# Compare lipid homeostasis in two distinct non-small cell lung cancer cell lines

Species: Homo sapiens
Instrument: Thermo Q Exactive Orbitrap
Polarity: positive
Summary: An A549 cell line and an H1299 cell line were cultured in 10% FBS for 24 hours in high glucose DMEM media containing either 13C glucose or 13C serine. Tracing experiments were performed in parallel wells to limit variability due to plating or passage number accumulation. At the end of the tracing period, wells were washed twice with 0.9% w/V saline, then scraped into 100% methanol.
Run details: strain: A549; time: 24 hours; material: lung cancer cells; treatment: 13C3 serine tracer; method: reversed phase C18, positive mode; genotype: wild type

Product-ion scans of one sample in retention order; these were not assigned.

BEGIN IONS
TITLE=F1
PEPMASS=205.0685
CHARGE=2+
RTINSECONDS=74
60.0809 1
62.9819 1
85.0282 1
86.0319 1
100.0750 1
128.0703 1
129.6384 1
130.1227 1
143.4872 1
146.0595 1
149.0232 4
164.9201 1
188.0702 2
205.0680 100
END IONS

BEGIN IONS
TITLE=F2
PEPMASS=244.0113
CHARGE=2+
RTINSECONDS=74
78.9556 4
86.0962 34
121.0648 3
126.0888 3
140.9111 8
162.0502 4
172.9380 3
184.9375 100
244.0099 14
END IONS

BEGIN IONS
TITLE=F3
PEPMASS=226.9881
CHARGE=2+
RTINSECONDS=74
62.9818 100
104.9922 5
144.9848 7
229.0365 4
END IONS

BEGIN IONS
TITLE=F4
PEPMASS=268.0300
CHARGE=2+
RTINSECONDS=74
50.2969 3
52.8245 3
53.6574 3
62.9818 70
86.0963 8
88.9969 3
103.3018 3
114.2365 3
148.9350 8
164.9297 73
168.2660 4
168.9634 32
178.9449 6
190.9453 100
208.9559 86
228.0370 31
250.0194 8
253.9975 4
268.0287 24
END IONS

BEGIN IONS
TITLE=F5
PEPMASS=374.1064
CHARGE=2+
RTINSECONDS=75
61.3127 3
86.0963 7
128.9536 12
144.1239 3
146.9815 13
153.4865 3
168.9635 100
176.0656 3
182.0836 3
201.9734 3
205.9858 6
206.0550 37
210.0498 35
228.0367 76
249.0275 5
284.0567 4
340.0481 7
END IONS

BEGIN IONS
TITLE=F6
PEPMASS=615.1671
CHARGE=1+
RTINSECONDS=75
59.0752 8
91.9080 10
137.1097 10
171.9650 12
177.0325 33
179.0398 18
181.0567 13
231.0426 100
235.0201 13
357.0786 54
401.1194 11
END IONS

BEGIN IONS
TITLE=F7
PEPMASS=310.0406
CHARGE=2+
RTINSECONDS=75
58.9951 6
76.0214 100
78.0172 5
84.0442 28
86.0963 4
117.0196 17
130.0497 26
142.0320 8
146.0177 19
164.0284 78
168.9634 60
170.0267 6
181.0551 55
187.0538 3
215.0482 5
228.0368 28
233.0586 21
247.0659 6
293.0696 4
END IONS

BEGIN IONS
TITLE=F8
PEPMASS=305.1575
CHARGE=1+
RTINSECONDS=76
64.9774 10
89.0133 2
120.0003 2
142.9477 6
173.9903 2
305.1565 100
END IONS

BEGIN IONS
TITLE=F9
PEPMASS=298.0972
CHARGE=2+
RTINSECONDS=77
61.0107 9
97.0283 5
136.0616 91
145.0314 7
267.9982 4
282.0509 10
284.0305 17
298.0968 7
300.0616 100
END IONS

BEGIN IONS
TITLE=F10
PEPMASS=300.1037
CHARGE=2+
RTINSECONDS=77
61.0108 12
89.0595 11
97.0279 6
133.0858 7
136.0616 12
137.0650 4
138.0683 100
145.0318 6
163.0420 5
286.0270 4
300.1019 8
302.0589 22
END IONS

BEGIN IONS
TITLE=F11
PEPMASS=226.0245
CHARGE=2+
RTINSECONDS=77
56.1521 7
60.4749 6
65.6485 7
91.0541 20
93.5731 8
111.0806 8
113.7331 8
116.4806 9
122.3066 8
134.0266 16
194.1151 48
215.5982 9
226.0233 56
228.0408 100
230.0180 12
END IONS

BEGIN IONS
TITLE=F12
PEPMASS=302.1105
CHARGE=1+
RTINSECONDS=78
61.0107 12
75.0261 4
97.0282 6
138.0683 6
139.0719 4
140.0750 100
145.0318 7
163.0422 3
302.1097 7
END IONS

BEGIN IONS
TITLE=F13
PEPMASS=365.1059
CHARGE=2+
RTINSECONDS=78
50.2420 4
52.3529 4
54.9735 4
60.5566 4
67.5285 4
77.5683 7
104.9920 7
136.5892 5
151.9429 6
185.0423 33
200.1729 6
203.0523 99
256.1966 5
365.1057 100
END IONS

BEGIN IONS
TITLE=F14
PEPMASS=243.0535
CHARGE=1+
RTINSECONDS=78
59.9780 15
62.9816 27
78.9554 100
79.0698 18
END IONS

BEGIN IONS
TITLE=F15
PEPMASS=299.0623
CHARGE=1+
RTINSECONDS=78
61.0107 9
91.0571 5
97.0281 4
135.0027 4
136.0617 27
137.0653 100
145.0319 8
163.0423 4
268.9958 8
283.0489 22
285.0279 51
299.0609 23
END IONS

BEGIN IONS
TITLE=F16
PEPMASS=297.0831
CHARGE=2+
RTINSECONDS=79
91.0572 4
266.9986 4
281.0504 11
283.0299 19
299.0611 100
END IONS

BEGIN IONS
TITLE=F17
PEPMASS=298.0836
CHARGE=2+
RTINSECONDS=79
61.0107 9
97.0283 5
136.0615 100
145.0314 5
163.0420 4
282.0509 10
284.0304 18
300.0616 100
END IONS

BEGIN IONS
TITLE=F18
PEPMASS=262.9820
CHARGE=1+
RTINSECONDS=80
104.9921 100
END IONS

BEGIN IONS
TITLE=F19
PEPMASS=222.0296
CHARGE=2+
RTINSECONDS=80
71.0727 3
86.0963 78
120.0395 4
162.9553 88
164.9299 3
198.9684 8
216.9779 3
222.0287 100
END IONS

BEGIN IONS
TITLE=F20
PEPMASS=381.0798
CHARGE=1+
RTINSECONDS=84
93.9441 42
116.9086 40
118.0729 37
128.9533 48
194.1151 100
381.0787 62
END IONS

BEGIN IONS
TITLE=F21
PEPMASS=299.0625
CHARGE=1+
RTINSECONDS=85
73.0467 9
74.0832 4
74.9415 4
91.0573 8
103.0345 4
112.8406 5
136.0621 10
137.0651 25
185.9008 4
231.1328 5
267.0189 7
268.9959 20
283.0491 35
285.0275 100
299.0618 40
END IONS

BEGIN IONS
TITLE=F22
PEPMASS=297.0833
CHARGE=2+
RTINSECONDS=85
91.0572 3
266.9986 4
281.0503 11
283.0298 20
299.0610 100
END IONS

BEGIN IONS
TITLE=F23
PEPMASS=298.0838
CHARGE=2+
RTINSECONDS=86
136.0616 12
267.9998 3
282.0503 11
284.0304 18
300.0616 100
END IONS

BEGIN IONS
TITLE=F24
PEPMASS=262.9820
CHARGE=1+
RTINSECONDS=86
104.9921 100
END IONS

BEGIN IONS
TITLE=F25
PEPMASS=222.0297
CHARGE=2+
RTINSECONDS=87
56.2026 4
56.7445 4
62.9817 11
63.3068 4
80.0129 5
86.0962 85
89.1609 5
100.9601 5
120.8427 5
162.9555 91
164.9287 7
180.9572 15
191.6480 5
198.9679 24
203.7822 5
216.9781 9
222.0289 100
END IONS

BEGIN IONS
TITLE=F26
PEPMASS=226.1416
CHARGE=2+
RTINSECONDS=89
91.0540 4
194.1149 100
226.1406 19
228.0397 12
END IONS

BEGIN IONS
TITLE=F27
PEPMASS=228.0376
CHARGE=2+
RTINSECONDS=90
86.0962 11
124.9375 6
168.9634 100
228.0368 8
END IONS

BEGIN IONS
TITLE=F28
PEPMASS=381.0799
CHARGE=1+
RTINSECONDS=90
82.4037 43
88.3372 47
130.6725 46
215.3027 55
238.9711 53
381.0792 100
END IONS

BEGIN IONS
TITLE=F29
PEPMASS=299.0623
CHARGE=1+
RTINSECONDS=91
73.0470 6
91.0572 12
91.9919 7
93.0543 9
98.0947 4
137.0643 6
227.0389 12
268.9962 18
283.0483 38
285.0271 100
299.0610 56
END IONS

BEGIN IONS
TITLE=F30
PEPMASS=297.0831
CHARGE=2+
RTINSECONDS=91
91.0572 3
266.9984 4
281.0503 10
283.0298 21
299.0610 100
END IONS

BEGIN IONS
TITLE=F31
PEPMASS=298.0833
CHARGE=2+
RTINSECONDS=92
91.0573 3
136.0616 3
267.9986 3
282.0504 10
284.0302 18
300.0616 100
END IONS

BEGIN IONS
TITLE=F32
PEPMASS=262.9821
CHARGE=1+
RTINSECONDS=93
104.9921 100
END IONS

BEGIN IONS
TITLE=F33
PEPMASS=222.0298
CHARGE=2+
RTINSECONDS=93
86.0962 91
114.6055 7
130.8923 7
144.4468 7
154.1971 7
162.9555 84
180.9570 8
198.9674 23
216.9780 10
222.0291 100
END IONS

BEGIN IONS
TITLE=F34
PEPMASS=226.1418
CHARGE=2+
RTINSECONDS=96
91.0540 8
194.1150 100
226.1405 18
228.0402 17
END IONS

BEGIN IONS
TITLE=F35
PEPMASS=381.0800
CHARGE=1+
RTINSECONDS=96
64.9775 86
78.0804 67
356.1227 77
381.0775 100
END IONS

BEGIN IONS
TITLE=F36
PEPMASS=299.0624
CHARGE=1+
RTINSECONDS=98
62.9624 5
73.0467 12
91.0572 16
135.0028 7
143.1227 6
169.1120 6
227.0400 11
267.0168 12
268.9976 18
281.0519 7
283.0491 58
285.0276 100
299.0625 48
END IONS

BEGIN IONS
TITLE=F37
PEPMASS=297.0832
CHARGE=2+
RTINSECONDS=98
266.9984 4
281.0502 10
283.0298 20
299.0609 100
END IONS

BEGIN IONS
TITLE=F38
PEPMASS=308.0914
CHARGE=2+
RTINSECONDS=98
58.9951 6
76.0215 100
84.0443 48
116.0163 16
130.0497 39
142.0319 10
144.0112 20
162.0217 82
170.0270 7
179.0487 58
187.0535 5
215.0470 4
231.0427 7
233.0586 20
245.0587 8
291.0631 4
308.0914 5
END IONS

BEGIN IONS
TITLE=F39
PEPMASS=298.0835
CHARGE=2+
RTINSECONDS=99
267.9975 4
282.0511 10
284.0305 19
300.0617 100
END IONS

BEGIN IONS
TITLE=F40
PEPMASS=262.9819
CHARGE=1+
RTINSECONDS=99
104.9921 100
END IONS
